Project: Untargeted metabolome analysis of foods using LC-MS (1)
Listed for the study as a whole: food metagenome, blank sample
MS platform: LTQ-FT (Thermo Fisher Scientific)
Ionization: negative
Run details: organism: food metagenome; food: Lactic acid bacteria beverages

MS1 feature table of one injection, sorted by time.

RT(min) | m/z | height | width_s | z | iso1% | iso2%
35.40 | 613.804 | 3.9e3 | 14 | - | - | -
35.45 | 1124.479 | 2.8e4 | 20 | 2 | 121 | -
35.45 | 455.097 | 6.3e3 | 22 | - | - | -
35.45 | 690.517 | 5.7e3 | 25 | - | - | -
35.50 | 804.899 | 1.2e4 | 14 | 2 | 76 | -
35.50 | 1025.504 | 8.9e3 | 14 | 1 | 50 | 16
35.50 | 1157.560 | 6.0e3 | 47 | - | - | -
35.50 | 1003.420 | 4.5e3 | 20 | - | - | -
35.50 | 822.901 | 3.9e3 | 14 | 2 | 66 | -
35.50 | 992.469 | 3.8e3 | 17 | - | - | -
35.55 | 561.783 | 1.3e4 | 14 | - | - | -
35.55 | 341.109 | 9.4e3 | 164 | - | - | -
35.55 | 839.405 | 5.1e3 | 14 | 1 | 35 | -
35.55 | 687.347 | 5.1e3 | 14 | - | - | -
35.55 | 896.340 | 4.6e3 | 14 | 1 | 27 | -
35.55 | 798.342 | 4.4e3 | 14 | - | - | -
35.55 | 827.901 | 3.5e3 | 17 | 2 | 98 | -
35.59 | 896.395 | 1.1e4 | 14 | 2 | 89 | -
35.59 | 642.299 | 1.0e4 | 20 | - | - | -
35.64 | 1106.564 | 9.2e3 | 20 | 1 | 59 | -
35.64 | 1128.580 | 8.8e3 | 14 | 1 | 61 | 23
35.64 | 1002.919 | 5.1e3 | 23 | 1 | 59 | -
35.64 | 650.313 | 3.9e3 | 17 | 1 | 36 | -
35.64 | 1093.536 | 3.6e3 | 11 | 2 | 113 | -
35.69 | 845.871 | 1.8e4 | 14 | 2 | 87 | -
35.69 | 1082.576 | 8.6e3 | 14 | 1 | 51 | -
35.69 | 581.754 | 4.6e3 | 20 | 2 | 67 | -
35.69 | 960.394 | 3.9e3 | 17 | 2 | 117 | -
35.74 | 625.260 | 2.4e4 | 14 | 1 | 22 | -
35.74 | 1274.569 | 7.2e3 | 17 | 1 | 64 | 19
35.74 | 1164.517 | 5.1e3 | 14 | 1 | 57 | -
35.74 | 990.951 | 3.7e3 | 14 | 2 | 114 | -
35.78 | 653.776 | 1.3e4 | 17 | 2 | 57 | -
35.78 | 636.780 | 1.2e4 | 17 | 2 | 55 | -
35.78 | 1308.562 | 3.8e3 | 14 | 1 | 66 | -
35.83 | 613.757 | 5.5e3 | 44 | - | - | -
35.83 | 552.383 | 4.2e3 | 41 | - | - | -
35.83 | 567.277 | 3.6e3 | 14 | - | - | -
35.87 | 771.843 | 1.6e4 | 16 | 2 | 82 | -
35.87 | 1107.586 | 9.6e3 | 16 | 1 | 72 | 18
35.87 | 863.451 | 7.8e3 | 16 | 1 | 52 | -
35.87 | 472.277 | 7.1e3 | 16 | 1 | 29 | -
35.87 | 701.300 | 5.1e3 | 16 | 2 | 86 | -
35.92 | 1178.532 | 5.8e3 | 22 | 1 | 60 | -
35.92 | 723.872 | 4.2e3 | 16 | 2 | 97 | -
35.92 | 1158.563 | 3.8e3 | 50 | 1 | 49 | -
35.96 | 631.283 | 8.2e3 | 30 | 1 | 35 | -
35.96 | 470.224 | 4.8e3 | 30 | 1 | 27 | -
36.01 | 815.368 | 1.2e4 | 19 | 2 | 86 | -
36.01 | 682.286 | 6.0e3 | 13 | 1 | 28 | -
36.01 | 879.368 | 3.6e3 | 13 | 2 | 75 | -
36.05 | 1208.663 | 1.2e4 | 13 | 1 | 59 | 23
36.05 | 179.056 | 1.2e4 | 152 | - | - | -
36.05 | 1154.483 | 7.0e3 | 21 | 1 | 57 | 20
36.05 | 828.904 | 4.4e3 | 16 | 2 | 85 | -
36.10 | 764.844 | 2.3e4 | 13 | 2 | 68 | -
36.10 | 1218.610 | 1.1e4 | 16 | 1 | 57 | 24
36.10 | 1088.538 | 4.9e3 | 19 | 1 | 53 | -
36.14 | 701.398 | 1.9e4 | 13 | 1 | 35 | -
36.14 | 1208.451 | 1.2e4 | 16 | 1 | 48 | 30
36.14 | 576.763 | 1.1e4 | 16 | - | - | -
36.14 | 613.767 | 6.2e3 | 19 | - | - | -
36.14 | 431.203 | 5.0e3 | 46 | - | - | -
36.14 | 789.124 | 4.8e3 | 19 | - | - | -
36.14 | 1192.479 | 4.1e3 | 13 | 1 | 68 | -
36.14 | 1176.513 | 3.8e3 | 11 | 1 | 50 | -
36.19 | 798.340 | 1.0e4 | 14 | 2 | 74 | -
36.19 | 1401.657 | 9.4e3 | 11 | 1 | 50 | 25
36.19 | 757.388 | 9.2e3 | 14 | 1 | 43 | -
36.23 | 756.320 | 1.4e4 | 16 | 1 | 35 | 7
36.23 | 690.471 | 6.4e3 | 14 | - | - | -
36.23 | 1328.118 | 5.6e3 | 25 | 2 | 154 | -
36.23 | 1040.419 | 5.3e3 | 14 | - | - | -
36.23 | 1281.111 | 4.2e3 | 16 | 2 | 102 | -
36.23 | 938.399 | 3.9e3 | 19 | 2 | 83 | -
36.23 | 424.910 | 3.5e3 | 19 | - | - | -
36.28 | 839.845 | 9.2e3 | 14 | 2 | 65 | -
36.28 | 613.801 | 5.0e3 | 25 | - | - | -
36.32 | 734.341 | 1.5e4 | 19 | 2 | 70 | -
36.32 | 994.467 | 3.6e3 | 27 | 1 | 40 | -
36.37 | 753.845 | 1.8e4 | 11 | 2 | 73 | -
36.37 | 1080.618 | 1.7e4 | 16 | 1 | 44 | 17
36.37 | 1146.514 | 5.1e3 | 16 | 1 | 63 | -
36.37 | 1126.623 | 3.7e3 | 16 | - | - | -
36.42 | 1145.487 | 9.4e3 | 19 | 2 | 137 | -
36.42 | 744.368 | 4.7e3 | 14 | 1 | 39 | -
36.42 | 771.303 | 3.9e3 | 16 | 1 | 39 | -
36.46 | 858.877 | 1.2e4 | 15 | 2 | 84 | -
36.46 | 932.485 | 4.1e3 | 17 | 1 | 50 | -
36.46 | 1368.645 | 3.7e3 | 15 | 1 | 91 | -
36.50 | 811.420 | 1.1e4 | 15 | 1 | 32 | -
36.50 | 1280.726 | 7.7e3 | 21 | 1 | 59 | 26
36.50 | 1056.558 | 7.4e3 | 17 | 1 | 55 | -
36.50 | 897.421 | 6.2e3 | 15 | 1 | 37 | -
36.50 | 788.834 | 6.0e3 | 15 | 2 | 105 | -
36.50 | 523.252 | 5.3e3 | 15 | - | - | -
36.50 | 881.880 | 5.2e3 | 10 | 2 | 70 | -
36.54 | 771.844 | 2.0e4 | 14 | 2 | 75 | -
36.54 | 799.901 | 1.2e4 | 14 | 2 | 68 | -
36.54 | 1247.092 | 1.2e4 | 25 | 2 | 153 | -
